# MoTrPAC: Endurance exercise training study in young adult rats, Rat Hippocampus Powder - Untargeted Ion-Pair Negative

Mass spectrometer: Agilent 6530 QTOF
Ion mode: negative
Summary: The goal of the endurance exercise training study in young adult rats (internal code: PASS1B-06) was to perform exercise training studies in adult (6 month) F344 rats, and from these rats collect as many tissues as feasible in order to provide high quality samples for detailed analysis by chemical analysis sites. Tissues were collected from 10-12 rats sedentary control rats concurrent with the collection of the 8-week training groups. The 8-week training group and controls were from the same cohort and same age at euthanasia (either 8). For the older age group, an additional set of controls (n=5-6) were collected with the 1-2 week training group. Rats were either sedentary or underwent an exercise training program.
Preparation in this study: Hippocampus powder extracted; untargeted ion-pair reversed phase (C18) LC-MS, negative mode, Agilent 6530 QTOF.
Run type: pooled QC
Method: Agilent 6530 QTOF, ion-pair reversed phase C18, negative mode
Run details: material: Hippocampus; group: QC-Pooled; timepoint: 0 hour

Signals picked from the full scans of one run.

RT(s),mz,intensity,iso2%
417,634.047,3.1e3,-
417,1015.087,2.9e3,-
417,746.039,2.5e3,-
417,448.113,2.4e3,-
417,617.182,2.2e3,-
417,979.085,2.0e3,-
417,416.974,1.6e3,-
417,356.952,1.6e3,-
417,732.022,1.5e3,-
417,995.052,1.5e3,63
417,288.120,1.5e3,-
417,861.072,1.5e3,-
417,719.957,1.2e3,-
418,686.019,4.8e3,-
418,446.098,3.9e3,-
418,903.094,3.7e3,-
418,589.991,2.9e3,-
418,629.115,2.6e3,-
418,680.001,2.3e3,-
418,672.002,2.3e3,-
418,701.985,2.2e3,-
418,819.997,2.2e3,-
418,753.179,2.1e3,-
418,805.977,2.1e3,-
418,1031.051,2.0e3,-
418,498.057,1.7e3,-
418,937.029,1.5e3,-
418,1114.146,1.5e3,-
418,304.980,1.5e3,-
418,687.968,1.5e3,-
418,873.997,1.4e3,-
418,596.902,1.4e3,-
418,791.988,1.3e3,-
419,456.019,3.9e3,-
419,538.025,3.1e3,-
419,1001.069,2.6e3,-
419,244.960,2.4e3,-
419,378.934,2.2e3,-
419,708.003,2.1e3,-
419,865.160,2.1e3,-
419,963.111,1.9e3,-
419,919.059,1.7e3,-
419,813.975,1.6e3,-
419,889.076,1.5e3,-
419,553.994,1.5e3,-
419,650.017,1.5e3,-
419,1129.024,1.4e3,-
419,1149.067,1.4e3,-
419,330.057,1.4e3,-
419,1135.044,1.4e3,-
419,1039.086,1.3e3,-
419,478.004,1.3e3,-
419,723.969,1.2e3,-
419,953.972,1.1e3,-
419,484.912,1.1e3,-
419,1053.032,1.1e3,-
419,880.019,1.1e3,-
419,768.025,1.1e3,-
419,438.959,1.1e3,-
419,869.079,1.1e3,-
419,865.994,1.1e3,-
419,1173.074,1.0e3,-
419,484.012,1.0e3,-
420,210.910,2.8e3,-
420,887.141,1.7e3,-
420,560.009,1.6e3,-
420,804.050,1.6e3,52
420,1037.071,1.5e3,-
420,1113.060,1.4e3,-
420,1165.024,1.3e3,-
420,807.062,1.2e3,-
420,925.081,1.1e3,-
420,998.048,1.1e3,-
420,956.975,1.1e3,-
420,821.941,1.0e3,-
421,96.970,2.5e3,-
421,596.010,2.2e3,-
421,835.958,1.8e3,-
421,341.005,1.6e3,-
421,933.936,1.4e3,-
421,512.912,1.3e3,-
421,1133.099,1.2e3,-
421,987.052,1.1e3,-
421,657.988,1.1e3,-
421,624.904,1.0e3,-
422,692.053,1.7e3,-
422,474.980,1.4e3,-
422,448.017,1.3e3,-
422,938.025,1.3e3,-
422,486.048,1.3e3,-
422,580.063,1.2e3,-
422,826.024,1.1e3,-
422,476.909,1.1e3,-
422,401.026,1.0e3,-
423,550.112,3.2e3,-
423,362.987,1.4e3,-
423,608.961,1.0e3,-
425,372.959,1.1e3,-
427,672.259,2.2e3,-
427,1028.027,1.3e3,-
427,1050.010,1.3e3,-
427,1042.040,1.0e3,-
428,894.052,2.4e3,-
428,914.102,2.3e3,-
428,178.885,1.8e3,-
428,459.031,1.8e3,-
428,991.168,1.6e3,-
428,930.056,1.6e3,-
428,1086.135,1.3e3,-
428,916.038,1.3e3,-
428,222.978,1.2e3,-
428,1138.619,1.0e3,-
429,906.136,4.2e3,-
429,468.130,3.2e3,-
429,328.937,3.2e3,-
429,818.060,3.0e3,-
429,1065.125,2.1e3,-
429,856.099,1.9e3,-
429,812.043,1.8e3,-
429,300.049,1.4e3,-
429,864.124,1.4e3,-
430,578.026,2.1e3,-
430,1072.136,1.1e3,-
430,1131.239,1.0e3,-
431,932.634,4.8e3,-
431,1012.632,3.5e3,-
431,601.077,3.1e3,-
431,982.151,2.4e3,-
431,652.047,2.3e3,-
431,809.154,1.6e3,-
431,408.013,1.3e3,-
431,778.041,1.2e3,-
431,951.607,1.1e3,-
432,638.025,3.4e3,-
432,832.102,1.7e3,-
432,1131.615,1.2e3,-
432,319.044,1.1e3,-
433,698.078,4.2e3,58
433,576.031,4.0e3,-
433,1015.639,3.0e3,-
433,954.616,2.5e3,-
433,820.089,2.2e3,-
433,952.140,2.0e3,-
433,612.070,1.8e3,-
433,766.088,1.7e3,-
433,880.037,1.3e3,-
433,1023.624,1.2e3,-
433,965.602,1.1e3,-
434,1064.626,2.3e3,-
434,726.042,2.3e3,-
434,696.010,1.5e3,-
434,196.029,1.2e3,-
434,1113.612,1.1e3,-
434,655.995,1.0e3,-
434,842.071,1.0e3,-
434,902.092,1.0e3,-
435,826.108,1.3e3,-
435,660.012,1.2e3,-
435,829.086,1.1e3,-
436,61.989,3.8e3,-
436,1029.113,2.4e3,-
436,508.110,1.8e3,-
437,322.045,4.8e3,-
437,259.023,3.8e3,-
437,603.050,1.9e3,-
437,1121.074,1.1e3,-
437,1042.085,1.0e3,-
438,1105.109,2.1e3,-
438,692.113,1.8e3,-
438,667.077,1.4e3,-
438,960.080,1.3e3,-
438,1078.090,1.1e3,-
439,1127.095,2.1e3,-
439,1023.102,2.0e3,-
439,966.093,2.0e3,-
439,1064.072,1.9e3,-
439,502.016,1.3e3,-
439,1108.110,1.2e3,-
439,407.021,1.1e3,-
440,519.053,2.6e3,-
440,604.057,2.2e3,-
440,358.948,1.6e3,-
440,566.106,1.2e3,-
440,1111.117,1.2e3,-
440,927.107,1.2e3,-
440,217.004,1.1e3,-
441,580.990,1.4e3,-
441,629.128,1.2e3,-
441,404.047,1.1e3,-
441,956.977,1.1e3,-
442,130.944,4.0e3,-
443,508.031,1.3e3,-
444,116.929,3.7e3,-
444,463.013,1.6e3,-
444,498.984,1.5e3,-
444,171.987,1.4e3,-
444,426.030,1.3e3,-
444,115.921,1.2e3,-
444,381.009,1.2e3,-
445,132.924,1.5e3,-
445,346.297,1.4e3,-
445,587.005,1.0e3,-
446,59.015,2.3e3,-
447,552.064,2.5e3,-
447,87.010,1.6e3,-
447,511.016,1.4e3,-
448,574.042,1.1e3,-
449,103.004,4.2e3,-
449,606.992,2.1e3,-
449,590.994,1.3e3,-
450,1024.006,2.8e3,-
450,459.030,2.7e3,-
450,1008.011,1.5e3,-
450,601.105,1.3e3,-
450,602.106,1.1e3,-
451,229.011,3.2e3,-
451,481.007,3.2e3,-
451,465.002,1.4e3,-
451,281.081,1.1e3,-
451,578.982,1.1e3,-
451,502.988,1.0e3,-
452,350.109,3.2e3,-
452,187.981,2.3e3,-
452,580.127,1.9e3,-
452,476.102,1.3e3,-
452,342.077,1.2e3,-
452,550.113,1.2e3,-
453,608.992,1.2e3,-
455,511.022,1.7e3,-
455,489.041,1.5e3,-
455,463.009,1.4e3,-
455,966.001,1.3e3,-
455,498.986,1.2e3,-
455,600.969,1.1e3,-
456,221.030,1.3e3,-
456,532.996,1.1e3,-
457,1051.947,2.2e3,-
457,1037.932,1.3e3,-
457,630.985,1.3e3,-
457,580.987,1.3e3,-
457,372.170,1.1e3,-
457,131.944,1.1e3,-
458,497.007,1.5e3,-
458,572.991,1.5e3,-
458,522.966,1.1e3,-
459,463.012,1.9e3,-
459,536.176,1.2e3,-
459,1062.017,1.2e3,-
459,524.977,1.1e3,-
459,469.028,1.0e3,-
459,490.993,1.0e3,-
459,141.017,1.0e3,-
460,587.004,2.5e3,-
460,505.001,2.1e3,-
460,400.080,1.9e3,-
461,378.098,3.7e3,-
461,422.998,2.4e3,-
461,527.011,1.9e3,-
461,214.182,1.4e3,-
461,608.117,1.3e3,-
461,545.013,1.2e3,-
461,577.012,1.2e3,-
462,638.128,3.3e3,-
462,585.043,2.7e3,-
462,607.023,2.3e3,-
462,303.031,1.8e3,-
462,609.015,1.5e3,-
462,496.192,1.4e3,-
462,622.992,1.2e3,-
462,682.090,1.1e3,-
462,418.093,1.1e3,-
463,325.015,3.3e3,-
463,363.007,3.2e3,-
463,602.999,2.2e3,-
463,801.062,1.2e3,-
463,666.997,1.1e3,-
464,541.034,3.5e3,-
464,445.009,2.4e3,-
464,563.015,2.4e3,-
464,520.996,2.1e3,-
464,358.946,1.6e3,-
464,660.109,1.6e3,-
464,823.044,1.6e3,-
464,867.055,1.4e3,-
464,472.985,1.1e3,-
465,733.011,1.9e3,-
465,438.994,1.7e3,-
465,548.095,1.5e3,-
466,429.021,4.6e3,-
466,711.031,1.8e3,-
466,168.991,1.7e3,-
467,451.003,3.9e3,-
467,96.970,1.8e3,-
467,621.001,1.6e3,-
467,642.983,1.4e3,-
467,512.969,1.1e3,-
468,338.990,1.5e3,-
469,82.954,1.2e3,-
469,887.055,1.2e3,-
470,775.037,2.3e3,-
470,1053.003,1.7e3,-
470,536.993,1.5e3,-
470,627.065,1.4e3,-
471,861.025,5.0e3,-
471,605.040,4.4e3,-
471,449.058,3.4e3,-
471,685.013,2.8e3,28
471,511.036,2.3e3,-
471,797.020,2.1e3,-
471,553.047,2.1e3,-
471,706.990,2.0e3,-
471,599.988,2.0e3,-
471,1121.054,1.6e3,-
471,959.000,1.4e3,-
471,1099.071,1.3e3,-
471,527.958,1.2e3,-
472,929.076,4.7e3,-
472,951.058,4.3e3,-
472,422.954,4.3e3,-
472,420.998,3.9e3,-
472,268.916,3.5e3,-
472,1031.027,3.4e3,-
472,1163.078,3.3e3,-
472,691.027,3.0e3,-
472,1185.059,2.5e3,-
472,509.016,2.4e3,-
472,767.022,2.1e3,-
472,1009.046,1.9e3,-
472,1113.035,1.6e3,-
472,405.031,1.5e3,-
472,429.988,1.5e3,-
472,471.040,1.4e3,-
472,745.028,1.3e3,-
472,945.040,1.2e3,-
472,1143.037,1.1e3,-
472,876.987,1.1e3,-
473,345.010,4.3e3,-
473,754.023,4.1e3,-
473,789.004,2.1e3,-
473,427.014,1.9e3,-
473,524.983,1.8e3,-
473,423.969,1.7e3,-
473,511.990,1.2e3,-
473,1036.035,1.2e3,-
473,438.972,1.2e3,-
473,769.991,1.1e3,-
474,983.994,2.8e3,-
474,1100.049,2.1e3,-
474,748.007,1.2e3,-
474,1116.003,1.1e3,-
474,486.964,1.1e3,-
474,634.961,1.1e3,-
475,503.001,1.7e3,-
475,1037.046,1.3e3,-
478,693.025,4.4e3,-
478,1056.065,4.3e3,-
478,1078.049,3.2e3,-
478,793.010,1.7e3,-
478,1032.057,1.4e3,-
478,739.016,1.1e3,-
479,607.041,5.0e3,-
479,517.014,5.0e3,-
479,1034.085,4.6e3,-
479,717.035,3.8e3,-
479,1071.075,3.4e3,-
479,1043.083,2.9e3,-
479,983.949,2.7e3,-
479,1093.062,2.6e3,-
479,1039.992,2.5e3,-
479,955.928,2.3e3,-
479,268.904,1.7e3,-
479,830.013,1.2e3,-
479,1109.026,1.2e3,-
479,924.015,1.1e3,-
479,1007.070,1.1e3,-
479,992.063,1.0e3,-
480,1139.047,2.9e3,-
480,1065.065,2.2e3,-
480,1066.091,1.8e3,-
480,939.027,1.6e3,-
480,818.023,1.5e3,-
480,468.987,1.4e3,-
480,1104.062,1.3e3,-
480,755.029,1.3e3,-
480,1196.020,1.2e3,-
480,1125.053,1.2e3,-
480,902.038,1.2e3,-
480,1033.940,1.1e3,-
480,1149.046,1.0e3,-
481,622.051,5.0e3,-
481,1080.609,3.6e3,-
481,384.015,3.2e3,-
481,910.079,3.1e3,-
481,763.025,2.4e3,-
481,895.068,2.2e3,-
481,1126.064,2.2e3,-
481,918.074,2.0e3,-
481,1092.598,1.9e3,-
481,902.576,1.8e3,-
481,446.945,1.7e3,-
